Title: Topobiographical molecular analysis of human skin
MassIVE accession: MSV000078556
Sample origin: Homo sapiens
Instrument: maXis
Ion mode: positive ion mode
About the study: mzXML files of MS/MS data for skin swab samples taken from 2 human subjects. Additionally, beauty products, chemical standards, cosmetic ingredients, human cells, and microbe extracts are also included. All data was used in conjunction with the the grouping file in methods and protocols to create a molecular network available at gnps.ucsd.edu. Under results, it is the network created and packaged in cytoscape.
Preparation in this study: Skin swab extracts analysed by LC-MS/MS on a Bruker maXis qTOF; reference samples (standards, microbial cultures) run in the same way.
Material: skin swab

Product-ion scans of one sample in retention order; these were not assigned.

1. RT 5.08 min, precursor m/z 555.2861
105.0768 48,
117.0722 59,
119.0854 46,
131.0874 100,
145.1043 40,
191.1099 38,
191.1575 54,
211.0763 44,
227.1309 49,
260.1430 36,
275.1954 54,
283.1547 38,
315.1618 41,
318.3003 57,
319.6639 40,
365.2426 46,
391.2699 41,
391.6751 36,
403.1610 40,
435.1970 40,
453.2798 38,
485.3197 51,
495.2209 46,
503.3344 38,
519.3260 52,
523.3588 54,
537.3335 52,
553.3217 76

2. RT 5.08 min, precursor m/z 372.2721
118.0513 4,
183.1416 4,
208.1133 4,
236.1267 3,
237.1308 4,
251.1514 4,
253.1044 3,
254.2500 4,
283.1379 3,
311.1604 4,
312.1571 6,
313.1730 5,
327.1826 4,
328.1946 5,
340.1815 14,
341.1857 7,
343.1979 4,
356.2115 100,
357.2164 24,
358.2157 4,
363.1595 3,
370.2859 3

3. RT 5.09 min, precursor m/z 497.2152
111.0806 29,
137.0640 28,
144.0977 24,
159.1091 28,
183.1120 31,
195.1160 26,
223.0794 26,
233.1412 30,
235.1308 25,
241.1071 26,
249.1441 29,
250.1808 26,
250.9644 25,
261.1079 100,
265.1339 24,
277.0633 26,
295.1952 30,
298.1179 25,
305.0369 28,
326.1554 28,
342.1674 33,
365.1286 24,
410.2538 30,
463.3075 29,
477.3049 31,
481.3128 46,
494.2761 24,
495.2886 45

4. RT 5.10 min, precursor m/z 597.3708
105.0686 9,
123.0776 8,
125.0973 25,
140.0808 8,
146.0590 8,
181.0570 9,
203.0942 10,
219.1778 9,
222.0649 8,
224.1050 9,
227.1329 18,
231.0784 9,
239.1261 9,
251.1376 10,
253.1139 9,
264.1571 10,
285.1084 10,
301.0635 9,
373.1903 17,
389.2367 14,
409.2173 9,
459.2209 9,
483.3637 10,
488.2542 9,
565.3025 10,
579.3188 13,
582.7841 9,
595.3417 100

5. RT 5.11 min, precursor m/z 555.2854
92.0582 45,
105.0686 41,
118.0772 48,
121.1015 41,
131.0861 43,
143.1059 66,
148.0916 45,
177.1245 43,
213.1133 45,
228.1591 45,
239.1292 50,
245.1418 100,
246.0968 45,
246.1506 45,
350.1350 45,
351.2557 45,
359.2110 61,
388.1887 43,
445.1596 46,
467.1797 48,
475.9744 45,
495.2121 73,
519.2795 46,
537.3748 59,
539.3115 46,
552.3525 48,
553.2899 64,
553.3270 57

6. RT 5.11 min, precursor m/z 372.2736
110.8439 12,
114.0572 13,
135.0464 10,
155.1119 9,
163.0327 11,
173.1202 11,
187.1100 12,
187.1353 10,
207.1003 10,
235.1247 11,
236.1379 12,
251.1534 10,
256.1469 10,
262.1317 10,
264.2444 10,
267.2554 10,
269.2319 11,
281.0575 10,
285.1554 13,
323.0818 12,
340.1815 24,
341.1893 10,
348.1660 10,
356.2142 100,
357.2149 14,
362.6785 15,
369.2813 10,
370.2945 15

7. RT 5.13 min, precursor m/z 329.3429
99.9560 4,
105.0339 14,
120.0907 3,
121.1016 3,
129.0687 4,
132.0916 4,
148.0433 3,
149.0600 32,
155.1062 4,
182.9991 3,
192.9780 3,
201.1440 4,
209.1196 3,
217.0364 4,
221.2067 3,
229.1122 4,
259.0572 4,
260.2105 3,
268.2642 100,
269.2657 8,
277.2148 4,
279.2360 6,
291.1901 5,
293.2042 5,
295.2271 4,
308.8931 4,
311.0619 4,
311.2206 3

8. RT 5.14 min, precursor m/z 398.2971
95.0911 6,
97.0633 6,
105.0707 5,
125.0963 6,
138.1393 6,
147.0821 7,
170.1017 6,
171.0833 7,
177.0135 6,
187.1482 6,
189.1636 6,
190.9946 6,
193.1246 18,
224.1349 6,
282.2832 9,
292.1511 6,
300.2903 100,
300.3329 6,
301.2937 17,
305.1517 6,
318.1232 7,
331.1186 6,
353.1402 6,
357.1943 7,
361.1771 7,
363.2561 6,
378.1986 6,
380.2610 9

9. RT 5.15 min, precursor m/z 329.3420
93.0682 7,
105.0366 12,
109.1016 7,
119.0862 7,
141.1300 8,
149.0598 82,
150.0653 7,
156.8676 7,
165.1262 8,
166.0934 8,
167.1122 6,
189.1308 6,
195.1394 6,
208.0142 6,
218.1039 7,
241.1258 6,
249.2384 7,
259.0781 9,
261.1092 7,
261.2250 6,
268.2643 100,
269.2661 32,
277.2149 7,
289.0972 7,
293.2021 6,
297.1028 7,
312.2051 7,
327.2732 9

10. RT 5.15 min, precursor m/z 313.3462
99.1190 8,
105.0341 33,
107.0465 7,
111.0409 7,
123.1129 8,
125.1364 7,
138.0014 7,
141.0922 7,
149.0603 100,
150.0639 10,
159.9655 7,
165.1313 7,
169.1203 7,
185.1084 7,
185.1409 7,
189.1636 7,
210.1646 7,
211.1631 7,
243.2204 7,
259.1084 7,
264.2640 9,
268.2652 39,
269.2610 11,
279.1909 7,
279.2299 11,
282.1320 10,
287.0658 7,
294.2787 30

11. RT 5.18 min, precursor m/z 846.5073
107.0850 6,
111.0459 3,
119.0856 38,
120.0891 4,
135.0811 18,
136.0859 4,
281.1348 6,
295.1122 5,
303.1241 3,
415.2111 100,
416.2131 29,
417.2151 5,
431.2321 4,
432.2364 25,
433.2402 14,
437.1931 74,
438.1915 12,
843.3560 3

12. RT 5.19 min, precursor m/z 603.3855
97.1022 6,
107.0845 9,
125.0949 13,
135.0804 4,
153.0910 4,
189.1112 7,
227.1278 58,
228.1301 8,
245.1402 4,
261.1094 6,
365.1352 8,
379.2082 3,
397.2204 45,
398.2230 9,
399.2216 4,
415.2333 100,
416.2349 28,
417.2303 3,
549.3088 8,
550.3023 4,
567.3145 36,
568.3201 18,
569.3225 5,
585.3266 42,
586.3260 20,
587.3345 5

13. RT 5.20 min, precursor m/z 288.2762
106.0865 100,
107.0882 3,
227.2005 26,
228.2038 5,
270.2431 5,
270.2792 7

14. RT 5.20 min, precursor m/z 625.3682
125.0940 49,
149.0949 26,
160.9854 27,
175.0771 27,
177.1166 26,
227.1307 27,
233.0804 29,
241.0360 29,
245.1557 23,
275.1591 23,
277.1811 29,
278.2248 24,
287.3081 24,
288.0635 23,
309.2214 27,
317.3219 23,
335.2075 56,
337.1030 100,
337.2350 44,
338.1064 44,
415.2347 24,
442.3241 26,
569.3276 36,
589.2816 24,
607.3630 27,
622.4009 39,
623.2626 39,
623.3583 26

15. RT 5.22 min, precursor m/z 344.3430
105.0337 27,
106.0639 5,
107.0691 6,
110.0583 4,
117.0683 3,
136.0765 3,
147.1157 4,
152.1179 3,
163.0756 47,
164.0795 12,
225.2235 6,
227.2350 3,
229.1542 3,
252.2100 3,
258.1042 3,
265.2536 5,
276.2657 6,
277.2731 5,
278.2864 13,
279.2936 5,
291.2715 6,
297.2122 3,
306.2766 8,
308.2946 100,
309.1690 3,
309.2989 15,
310.2943 4,
326.3077 20

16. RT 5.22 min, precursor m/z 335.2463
105.0321 23,
106.0409 26,
112.0487 26,
121.1015 24,
131.0812 27,
139.0778 26,
149.0580 48,
150.0645 100,
151.0629 29,
154.1230 26,
155.0723 24,
195.0958 27,
214.1724 22,
219.1208 27,
235.1765 26,
239.0523 23,
239.9795 21,
250.9139 24,
257.0258 38,
279.1607 29,
280.2364 28,
292.1644 23,
295.1523 22,
299.0528 27,
301.1808 27,
313.6599 36,
317.2121 22,
333.2035 37

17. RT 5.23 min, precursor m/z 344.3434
105.0341 21,
106.0634 3,
163.0756 62,
164.0793 10,
225.2219 6,
278.2839 13,
279.2886 4,
308.2947 100,
309.2976 16,
326.3090 18,
327.3084 4

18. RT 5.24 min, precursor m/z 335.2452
95.0852 23,
105.0333 36,
106.0400 22,
107.0351 20,
116.9866 26,
118.0038 22,
125.0585 20,
149.0618 49,
150.0618 100,
151.1117 20,
157.0967 20,
160.9905 18,
161.1293 18,
165.0938 21,
202.1462 19,
208.1059 21,
218.0040 20,
239.1538 23,
257.0864 22,
259.1627 21,
273.0426 20,
279.2191 20,
301.1982 20,
311.1930 20,
317.2133 29,
324.1406 23,
333.2076 36,
333.2599 20

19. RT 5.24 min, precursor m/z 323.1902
105.0693 14,
115.0379 6,
117.0726 7,
128.0613 5,
130.0476 6,
133.0670 5,
140.1185 5,
145.1032 6,
148.0940 5,
151.0778 5,
169.0970 6,
172.0858 6,
175.0710 8,
176.0830 13,
185.0975 6,
185.1381 5,
217.0842 6,
217.1184 5,
229.1874 5,
237.1442 6,
250.0361 5,
259.1703 15,
260.1206 7,
308.1393 5,
308.2936 6,
321.1099 100,
321.1642 5,
321.2037 28

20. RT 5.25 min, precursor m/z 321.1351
99.0793 48,
115.0613 52,
123.0985 57,
125.0962 50,
135.0834 67,
137.0593 48,
145.0874 48,
149.1290 46,
161.0586 50,
176.0806 80,
177.0848 50,
189.1278 46,
202.0782 48,
210.1327 50,
229.9886 54,
243.0869 59,
249.2193 46,
264.0957 50,
279.1641 74,
301.2119 52,
301.2796 54,
302.1788 63,
303.1611 52,
303.1888 48,
312.6818 50,
319.1401 100,
319.1890 48,
319.2231 46

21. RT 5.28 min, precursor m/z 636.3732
115.0527 11,
119.0844 19,
129.0680 36,
141.0683 11,
153.0584 11,
157.1059 22,
199.1487 38,
259.1696 61,
260.1753 12,
261.0510 11,
267.0894 12,
287.1967 11,
289.1830 10,
319.1860 43,
320.1957 28,
321.1004 12,
321.2081 12,
322.1316 12,
337.1090 18,
353.1919 10,
379.2107 15,
404.6789 12,
412.2290 11,
455.2624 13,
499.2463 23,
500.2629 11,
559.2740 100,
560.2755 22

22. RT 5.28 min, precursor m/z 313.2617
105.0344 36,
106.0871 17,
121.0962 6,
137.0941 11,
149.0591 100,
151.0750 7,
151.1141 6,
155.1415 8,
165.0876 11,
165.1260 9,
173.1008 6,
175.8908 6,
180.1457 8,
181.1263 7,
231.2082 6,
234.2016 7,
249.1783 6,
250.0296 6,
255.2311 19,
263.1303 6,
276.7673 6,
277.2162 9,
278.2191 8,
293.2088 14,
294.2173 7,
295.0428 7,
295.1282 7,
295.2260 42

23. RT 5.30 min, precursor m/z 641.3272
95.0847 92,
107.0855 57,
157.1036 100,
173.1305 67,
197.1373 57,
209.0533 45,
225.1520 45,
263.1014 47,
277.0652 49,
282.2776 78,
283.1544 82,
283.2815 71,
300.2896 71,
308.1106 49,
329.1735 76,
331.1869 57,
335.2194 65,
339.2094 55,
369.1969 47,
381.2239 53,
441.2375 63,
452.1923 49,
479.2503 47,
485.3105 47,
521.2819 51,
561.2725 47,
638.4254 55,
639.3467 53

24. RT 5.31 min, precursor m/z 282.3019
93.0719 21,
98.1041 18,
105.0319 17,
109.0967 20,
116.0680 18,
121.1002 18,
123.1183 17,
163.0783 18,
164.0777 19,
176.1441 20,
190.1189 18,
195.1104 18,
203.1706 18,
210.1067 20,
212.2042 18,
213.0449 19,
224.1019 17,
224.2418 19,
252.2689 86,
257.1373 21,
263.1982 19,
264.0762 21,
264.2697 100,
265.1046 19,
265.2772 33,
266.0215 18,
266.2681 21,
267.1902 24

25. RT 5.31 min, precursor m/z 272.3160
111.1183 66,
158.9586 69,
179.1491 83,
183.1388 93,
187.1071 97,
217.1563 66,
225.1866 72,
229.0307 76,
231.1478 76,
233.1987 83,
237.1881 100,
241.1131 69

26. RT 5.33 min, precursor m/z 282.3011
111.0428 41,
111.1161 41,
123.1138 38,
125.1307 39,
137.0977 62,
139.1198 39,
147.1156 75,
150.1380 39,
161.1309 41,
165.0467 48,
165.1234 46,
166.1290 39,
189.1331 41,
194.1671 39,
195.1158 43,
196.0695 54,
222.2313 39,
226.0077 39,
235.0817 45,
246.1620 39,
252.2696 100,
253.2768 66,
255.1516 41,
264.2672 73,
265.2145 41,
273.1638 45,
280.2245 73,
280.2611 39

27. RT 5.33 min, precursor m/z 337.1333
105.0379 14,
105.0766 15,
133.0322 10,
136.9964 12,
141.0707 11,
151.0636 14,
153.0904 13,
171.1167 11,
183.0257 12,
202.2024 10,
209.1509 11,
219.1413 11,
225.0433 16,
237.1408 13,
245.1524 17,
247.2081 14,
259.1725 12,
283.8606 11,
294.0976 11,
295.0838 10,
299.1974 10,
300.1704 14,
317.2173 10,
326.1657 13,
335.1786 21,
335.2181 100

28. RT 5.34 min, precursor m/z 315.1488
105.0335 32,
106.0387 4,
149.0599 100,
150.0624 8,
207.1752 4

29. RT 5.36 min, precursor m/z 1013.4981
105.0679 64,
117.0688 100,
119.0816 36,
120.0905 35,
143.0826 33,
157.1053 58,
160.1212 36,
169.0996 54,
183.1113 33,
207.1058 33,
230.1210 33,
331.2077 58,
417.4485 43,
451.2488 39,
463.0628 36,
463.1141 36,
476.0952 33,
477.0605 38,
501.1659 36,
509.1377 39,
593.2740 42,
687.3553 38,
713.3168 51,
748.7420 35,
773.3406 51,
834.3647 58,
899.8316 36,
1010.4467 40

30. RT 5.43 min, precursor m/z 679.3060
145.1136 3,
215.1072 3,
227.1269 4,
337.1058 50,
338.1058 16,
339.1110 4,
339.1689 3,
339.2384 4,
361.2353 3,
365.1347 100,
366.1383 31,
367.1452 12,
563.3511 3,
565.3159 3,
677.3898 6,
677.4509 4

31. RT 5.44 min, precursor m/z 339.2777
337.1050 100

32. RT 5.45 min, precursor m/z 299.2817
95.0853 15,
97.1003 9,
111.1224 12,
123.1159 22,
133.1017 18,
137.1313 10,
141.1274 12,
147.1180 16,
155.1413 33,
161.1314 14,
163.0732 15,
163.1468 18,
167.1409 15,
180.1560 9,
193.1567 18,
227.1839 12,
245.2281 34,
253.2499 12,
254.2504 12,
254.2857 17,
257.2473 14,
263.2357 18,
264.2383 21,
266.2855 13,
279.2391 10,
281.2436 12,
284.2938 100,
293.1539 10

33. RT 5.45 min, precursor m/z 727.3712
103.0537 19,
117.0699 44,
119.0858 26,
125.0605 19,
129.0670 35,
145.1013 29,
155.0881 25,
169.0972 25,
179.1118 22,
183.1109 35,
197.1355 28,
211.0991 20,
225.1647 100,
229.0853 19,
260.1588 19,
263.0722 23,
285.1820 30,
337.1036 37,
346.2110 20,
355.2123 18,
367.1982 24,
411.2361 76,
412.2438 25,
434.0874 22,
469.2485 19,
646.3029 20,
662.1743 22,
724.4478 25

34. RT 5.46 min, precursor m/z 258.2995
95.0890 18,
99.0793 18,
105.0336 40,
124.0443 21,
125.0976 60,
131.1062 17,
133.0667 18,
135.0764 25,
152.1154 18,
163.0747 100,
165.0800 18,
169.1951 22,
171.1017 43,
189.1135 31,
219.2385 24,
225.1492 19,
225.1837 27,
226.0915 20,
227.0312 19,
239.1233 17,
239.2028 18,
240.2686 86,
241.1841 17,
241.2659 20,
242.1546 17,
243.0279 21,
243.2165 17,
251.1469 18

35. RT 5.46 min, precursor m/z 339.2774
163.0747 4,
337.1040 100,
337.2368 4

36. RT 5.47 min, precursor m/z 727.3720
109.0656 91,
117.0725 85,
119.0861 85,
129.0698 89,
130.0781 57,
133.1057 54,
143.0877 80,
155.0945 61,
162.0997 57,
163.0783 61,
171.1106 85,
183.1172 98,
191.0685 54,
209.1181 54,
225.1643 63,
261.0222 54,
285.1888 59,
287.1674 61,
289.1070 54,
337.1105 63,
415.2136 80,
415.2865 74,
427.2326 83,
433.2542 100,
469.2294 63,
565.3021 57,
707.4347 63,
725.4149 63

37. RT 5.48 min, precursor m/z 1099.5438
129.0709 44,
131.0856 37,
181.1035 29,
188.0847 26,
205.0985 33,
217.0801 30,
231.1127 39,
233.1349 33,
315.2074 34,
339.2039 34,
417.2251 38,
477.2641 55,
478.2710 32,
499.2408 45,
537.2858 43,
619.2910 61,
719.3917 28,
739.3340 79,
787.3701 31,
799.3516 100,
800.3524 40,
859.3629 62,
860.3778 50,
861.3887 64,
919.3826 74,
979.4223 59,
980.4349 41,
1095.5059 39

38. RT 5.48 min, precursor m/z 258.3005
105.0343 15,
120.8805 14,
134.0731 14,
136.1321 11,
147.1229 13,
149.0633 12,
155.0177 12,
161.1166 11,
162.0314 14,
163.0760 100,
167.1428 15,
180.9686 12,
181.0889 13,
195.0659 14,
203.1728 14,
206.0743 11,
215.1248 12,
221.1177 11,
223.0258 12,
225.1538 12,
225.1896 12,
229.0818 14,
240.2340 14,
240.2672 16,
241.2818 14,
243.2170 15,
256.2585 11

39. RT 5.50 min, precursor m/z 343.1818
105.0331 67,
106.0484 15,
109.1008 4,
115.0804 5,
119.0860 4,
121.0992 4,
125.0605 3,
125.1295 4,
129.0179 4,
131.0879 4,
135.0440 4,
136.0509 4,
144.8695 3,
163.0742 100,
164.0775 21,
165.0839 5,
197.0200 4,
198.1127 5,
211.1685 7,
238.2320 4,
256.2325 4,
265.2210 4,
271.2276 4,
296.2934 4,
324.1702 4,
324.2525 6,
325.1755 5,
326.3094 4

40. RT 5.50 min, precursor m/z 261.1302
111.0826 22,
133.1023 26,
145.0610 29,
149.0996 26,
176.0965 23,
188.0656 24,
191.0767 23,
197.1847 53,
198.1127 22,
198.1882 22,
220.1195 24,
223.0435 28,
226.1841 24,
231.2928 26,
234.1347 26,
243.2094 43,
258.2723 26,
259.0901 23,
259.1336 22,
259.2104 23,
259.2803 100

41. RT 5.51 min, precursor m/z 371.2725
97.1056 36,
107.0864 16,
109.1026 19,
123.0829 19,
125.0959 63,
127.1116 100,
131.9726 16,
143.1064 24,
149.0583 24,
153.0929 33,
171.1009 71,
189.1106 47,
227.1293 40,
228.1317 27,
245.1415 24,
254.1331 19,
257.0860 19,
257.1530 17,
275.0829 17,
276.1523 19,
279.1139 17,
284.1319 19,
286.0521 16,
297.2015 18,
347.6723 16,
351.2179 21,
369.1891 17,
369.2603 24

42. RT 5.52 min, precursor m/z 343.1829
105.0338 49,
105.0603 3,
106.0346 6,
127.1121 4,
149.0996 3,
163.0759 100,
164.0794 12,
167.1067 3,
171.1011 4,
195.0991 3,
209.0617 4,
225.1655 3,
227.1958 4,
235.0817 3,
239.1658 3,
240.2356 5,
250.2213 4,
271.1761 3,
281.2038 3,
287.0146 3,
289.2454 3,
291.1945 7,
291.2404 3,
295.1383 3,
305.2084 6,
311.2206 3

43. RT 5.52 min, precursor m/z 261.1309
91.0574 35,
98.1079 39,
107.0854 35,
120.0796 39,
121.0991 44,
133.1010 39,
134.0592 33,
136.9289 35,
145.1016 46,
185.0107 51,
187.0200 35,
201.1260 32,
205.0423 37,
207.1716 39,
218.1475 35,
243.2230 37,
259.0909 33,
259.2824 100

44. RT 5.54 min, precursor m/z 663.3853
107.0869 38,
125.0926 35,
146.0936 28,
159.1214 22,
163.0757 22,
200.1270 24,
227.1341 23,
228.9674 23,
267.1380 24,
270.1131 23,
291.1815 25,
331.1866 22,
337.1010 100,
349.1988 46,
350.1984 35,
351.2157 36,
365.1353 36,
374.2451 25,
382.1636 22,
454.2476 24,
463.2896 22,
561.3709 23,
606.3088 22,
619.3465 23,
624.3419 30,
625.3408 24,
629.3965 24,
661.3766 24

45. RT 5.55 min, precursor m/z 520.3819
95.0901 6,
105.0352 10,
105.1092 6,
125.0000 16,
141.0896 5,
147.1140 5,
149.0603 25,
159.1240 6,
163.0752 18,
179.1144 6,
184.0739 100,
185.0776 16,
193.0862 10,
273.1178 5,
289.1913 6,
293.1040 6,
294.0998 7,
337.1305 15,
340.6571 6,
341.1710 6,
479.1759 5,
479.5460 6,
483.3019 5,
499.3250 8,
501.3372 8,
502.3294 8,
517.3080 6,
517.3650 6

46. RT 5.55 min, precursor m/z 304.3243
104.9809 33,
111.1161 38,
113.0624 100,
124.9849 30,
147.1177 27,
159.0688 32,
161.0130 33,
172.9421 33,
185.1568 32,
190.9517 27,
199.0624 38,
208.9669 35,
212.2353 97,
219.1416 27,
229.1901 30,
233.1682 32,
237.1316 32,
239.1105 38,
249.1092 49,
257.0638 38,
261.1216 35,
285.2692 37,
289.1841 21

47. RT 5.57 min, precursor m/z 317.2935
105.0347 56,
106.0350 6,
111.1156 10,
122.1011 6,
123.1164 15,
125.1333 9,
133.1044 11,
137.1339 7,
141.1273 12,
149.0594 100,
149.1303 8,
150.0622 14,
155.1427 16,
161.1297 11,
163.1477 9,
164.1515 6,
175.1480 9,
179.1411 10,
207.1732 9,
245.2248 18,
253.2493 8,
263.2366 12,
264.2423 8,
270.1949 6,
279.2317 8,
281.2494 12,
297.3039 7,
299.2577 13

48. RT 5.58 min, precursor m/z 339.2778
95.0832 3,
105.0332 5,
163.0792 3,
204.8972 3,
241.1069 3,
323.1387 3,
337.1042 100,
337.2353 4

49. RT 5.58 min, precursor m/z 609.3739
107.0855 40,
115.0740 43,
125.0872 41,
126.1010 62,
133.0620 34,
205.1562 40,
239.0644 38,
267.1316 43,
268.1692 36,
278.2179 43,
289.1373 48,
315.1544 41,
337.1044 86,
339.2547 40,
340.2561 43,
365.1477 36,
431.2587 40,
497.2835 36,
501.2862 40,
507.9721 40,
537.3911 36,
560.1470 36,
575.3527 40,
591.3534 50,
592.3401 40,
607.3025 38,
607.3519 59,
607.4180 100

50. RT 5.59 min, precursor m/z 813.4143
95.0858 55,
103.0586 45,
105.0690 72,
131.0859 61,
143.0858 62,
145.1065 59,
147.1132 41,
153.0732 36,
167.0814 38,
169.0950 53,
171.1096 41,
182.1078 58,
185.1297 47,
195.1135 89,
197.1236 38,
235.1367 36,
251.1789 100,
311.2019 72,
393.2015 41,
453.2232 66,
513.2469 55,
573.2637 43,
603.8638 38,
647.2537 38,
732.3575 86,
733.3575 65,
809.3956 54,
811.3417 54

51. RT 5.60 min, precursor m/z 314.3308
97.1042 3,
104.9687 3,
105.0336 36,
105.0787 4,
106.0365 7,
113.0991 3,
130.1064 4,
144.1000 4,
149.0596 100,
150.0629 18,
155.0697 3,
167.1434 4,
199.0345 3,
205.0908 4,
216.1379 4,
245.1058 4,
263.1594 3,
273.0719 3,
277.2151 4,
279.2237 3,
285.0645 4,
294.2140 8,
295.2274 9,
296.2934 20,
297.2932 5
